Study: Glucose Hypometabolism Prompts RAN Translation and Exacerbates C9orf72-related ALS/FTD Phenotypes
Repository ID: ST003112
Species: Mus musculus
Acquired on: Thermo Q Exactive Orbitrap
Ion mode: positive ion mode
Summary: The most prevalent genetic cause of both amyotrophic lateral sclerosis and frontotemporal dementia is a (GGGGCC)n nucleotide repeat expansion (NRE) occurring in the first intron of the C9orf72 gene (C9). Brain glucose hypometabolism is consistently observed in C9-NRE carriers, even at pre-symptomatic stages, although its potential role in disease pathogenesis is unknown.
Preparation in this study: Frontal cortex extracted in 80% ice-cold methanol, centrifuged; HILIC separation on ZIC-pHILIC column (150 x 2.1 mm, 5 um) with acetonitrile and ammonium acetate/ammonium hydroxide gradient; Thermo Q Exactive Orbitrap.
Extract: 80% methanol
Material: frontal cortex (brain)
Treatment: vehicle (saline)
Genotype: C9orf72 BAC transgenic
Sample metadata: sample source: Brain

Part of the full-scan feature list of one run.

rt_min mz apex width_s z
14.48 142.938 9.5e4 12 -
14.48 183.965 8.1e4 13 -
14.48 355.056 4.9e4 12 -
14.48 262.887 3.5e4 5 -
14.48 262.050 2.4e4 16 -
14.50 194.048 1.0e5 17 -
14.52 356.075 7.9e4 13 -
14.52 308.071 2.6e4 24 -
14.52 166.050 2.4e4 42 -
14.57 248.076 3.5e4 11 -
14.59 295.059 3.2e4 12 -
14.59 113.045 2.7e4 52 -
14.61 257.099 3.0e4 71 -
14.65 174.123 6.2e4 17 -
14.65 742.200 3.1e4 15 -
14.72 325.160 3.7e4 21 -
14.72 365.048 3.5e4 16 -
14.74 117.066 4.2e4 359 -
14.74 246.155 3.3e4 16 -
14.74 180.101 2.9e4 332 -
14.76 527.033 1.2e5 14 1
14.76 155.081 8.3e4 365 -
14.79 156.138 5.8e4 369 -
14.79 210.169 2.7e4 75 -
14.81 212.149 5.0e4 70 -
14.83 191.076 1.5e5 15 -
14.83 217.107 3.6e4 97 -
14.83 363.045 2.8e4 21 -
14.83 143.126 2.5e4 207 -
14.83 110.071 2.3e4 199 -
14.85 232.165 1.3e5 14 -
14.85 360.068 1.1e5 14 -
14.85 125.107 4.8e4 372 -
14.85 270.147 4.5e4 57 -
14.85 291.112 3.0e4 13 -
14.85 119.081 2.4e4 206 -
14.87 84.081 1.6e5 25 -
14.87 169.094 1.1e5 18 -
14.87 212.105 3.7e4 13 -
14.87 235.912 2.9e4 132 -
14.89 129.102 2.0e5 21 -
14.89 212.084 3.6e4 53 -
14.89 182.031 2.5e4 76 -
14.91 147.107 1.4e5 15 -
14.91 406.144 9.1e4 23 1
14.91 250.050 5.4e4 24 -
14.91 147.120 4.8e4 19 -
14.91 158.103 2.3e4 36 -
14.94 222.054 1.6e5 301 -
14.94 147.108 1.2e5 6 -
14.94 112.075 4.6e4 360 -
14.94 163.127 4.4e4 42 -
14.94 297.056 3.0e4 23 -
14.94 167.048 2.8e4 186 -
14.96 181.028 2.9e5 300 -
14.96 200.022 3.1e4 301 -
14.98 235.080 3.4e4 28 -
14.98 361.120 2.3e4 13 -
15.02 215.016 4.3e5 12 1
15.02 151.096 3.3e5 337 1
15.02 236.997 1.8e5 27 -
15.02 168.123 1.8e5 120 1
15.02 316.050 7.0e4 22 -
15.02 230.989 4.0e4 10 -
15.02 212.105 3.1e4 17 -
15.02 261.120 2.9e4 47 -
15.02 210.060 2.8e4 14 -
15.02 256.042 2.6e4 10 -
15.04 306.074 1.4e5 13 -
15.04 212.086 3.3e4 19 -
15.13 160.096 5.3e4 316 -
15.15 74.071 5.0e4 58 -
15.15 163.138 3.1e4 37 -
15.19 378.113 2.9e4 13 -
15.19 234.133 2.5e4 85 -
15.21 424.101 1.9e5 13 1
15.24 162.055 2.7e4 161 -
15.30 133.076 3.3e4 71 -
15.30 211.096 2.6e4 206 -
15.32 142.122 2.5e5 379 -
15.32 165.102 3.1e4 208 -
15.32 150.091 2.7e4 316 -
15.34 175.126 3.1e5 27 -
15.34 486.062 6.5e4 11 -
15.34 163.139 4.4e4 79 -
15.34 140.001 2.8e4 209 -
15.36 170.117 2.7e4 326 -
15.36 355.085 2.6e4 22 -
15.36 165.065 2.5e4 319 -
15.38 124.075 5.9e4 364 -
15.38 175.133 4.7e4 18 -
15.38 70.065 4.1e4 27 -
15.38 295.077 2.9e4 24 -
15.38 175.180 2.6e4 19 -
15.38 187.096 2.4e4 164 -
15.41 197.100 2.3e5 23 1
15.41 386.205 1.3e5 20 1
15.43 158.092 3.2e5 20 1
15.43 130.589 6.2e4 18 -
15.43 122.076 5.8e4 19 -
15.43 640.043 5.2e4 15 -
15.45 130.097 2.5e5 29 -
15.45 260.171 1.0e5 22 -
15.45 219.082 6.4e4 22 -
15.45 157.108 3.8e4 23 -
15.45 149.059 2.7e4 312 -
15.47 175.112 3.3e5 20 -
15.47 114.102 2.5e4 15 -
15.49 117.074 2.5e4 49 -
15.51 175.102 4.5e4 6 -
15.51 175.138 3.7e4 14 -
15.53 322.992 1.0e5 14 -
15.53 344.974 9.2e4 13 -
15.53 253.095 2.9e4 23 -
15.55 163.053 4.1e4 70 -
15.55 178.085 2.9e4 46 -
15.58 119.089 8.7e4 367 -
15.58 175.104 5.3e4 24 -
15.58 175.144 2.8e4 22 -
15.60 189.134 1.6e5 25 -
15.62 117.077 2.9e4 36 -
15.70 184.096 4.6e4 280 -
15.77 523.996 9.0e4 33 -
15.84 127.098 6.7e4 38 -
15.84 173.103 4.9e4 42 -
15.86 406.144 1.1e5 13 1
15.86 165.136 3.5e4 204 -
15.92 603.022 2.3e4 12 -
15.95 598.066 8.4e4 13 1
15.99 392.129 3.3e4 13 -
16.01 225.071 3.4e4 291 -
16.03 183.974 5.6e4 120 -
16.03 113.090 4.1e4 204 -
16.19 116.082 6.0e4 40 -
16.19 106.045 3.2e4 115 -
16.21 222.005 2.6e4 85 -
16.23 142.948 1.3e5 140 -
16.26 164.930 1.0e5 109 -
16.26 220.925 5.0e4 124 -
16.28 163.125 4.9e4 182 -
16.30 164.070 2.8e4 202 -
16.35 88.112 5.5e4 341 -
16.41 113.107 5.2e4 313 -
16.44 146.165 1.0e5 92 -
16.44 188.175 8.2e4 108 -
16.44 174.112 3.1e4 97 -
16.46 88.075 2.1e5 366 -
16.59 90.091 1.2e5 340 -
16.59 257.099 4.5e4 58 -
16.59 242.907 2.6e4 110 -
16.66 454.867 2.6e4 113 -
16.68 92.070 3.2e4 211 -
16.77 169.097 4.9e4 155 -
16.77 126.102 4.2e4 211 -
16.80 133.076 2.3e4 86 -
16.82 115.094 1.1e5 369 -
16.82 96.044 1.1e5 341 -
16.82 185.114 9.0e4 114 -
16.82 173.078 3.4e4 71 -
16.82 106.971 3.1e4 94 -
16.82 400.886 2.3e4 124 -
16.84 109.076 5.6e4 268 -
16.86 146.018 3.4e4 102 -
16.86 210.956 2.8e4 88 -
16.93 163.140 4.9e4 126 -
16.98 128.082 8.3e4 177 -
16.98 98.060 2.9e4 331 -
16.98 198.123 2.5e4 180 -
16.98 234.133 2.4e4 113 -
16.98 135.101 2.4e4 262 -
17.00 100.075 2.0e5 379 -
17.00 393.296 7.1e4 100 -
17.04 193.094 2.6e4 58 -
17.07 144.927 6.0e4 106 -
17.07 322.909 3.7e4 127 -
17.07 187.037 2.7e4 85 -
17.09 264.011 6.9e4 146 -
17.09 375.936 3.3e4 118 -
17.09 228.063 3.3e4 58 -
17.16 104.992 7.0e4 107 -
17.18 258.021 4.4e4 118 -
17.25 127.058 2.5e4 266 -
17.31 344.058 2.0e5 16 1
17.31 74.060 2.0e5 380 -
17.31 275.977 6.2e4 152 -
17.31 366.040 5.2e4 16 -
17.31 555.145 3.7e4 13 -
17.31 235.080 3.1e4 98 -
17.34 322.076 4.6e5 15 1
17.34 240.011 9.2e4 147 -
17.34 162.034 8.0e4 110 -
17.34 388.021 3.0e4 13 -
17.40 234.076 4.5e5 94 -
17.40 250.050 7.0e4 55 -
17.40 261.120 7.0e4 90 -
17.40 405.198 6.9e4 97 -
17.40 216.011 4.4e4 93 -
17.43 124.039 7.7e4 366 -
17.43 186.185 5.8e4 209 -
17.43 161.117 4.8e4 303 -
17.43 185.050 2.8e4 74 -
17.45 204.044 9.5e4 138 -
17.49 239.027 3.6e4 151 -
17.49 418.892 3.4e4 92 -
17.52 222.000 7.8e4 170 -
17.52 536.860 2.8e4 74 -
17.52 304.247 2.4e4 168 -
17.54 198.000 8.5e4 151 -
17.54 452.879 5.9e4 94 -
17.54 245.071 3.9e4 105 -
17.54 339.970 3.7e4 114 -
17.54 234.917 2.4e4 85 -
29.60 124.087 3.8e4 12 -
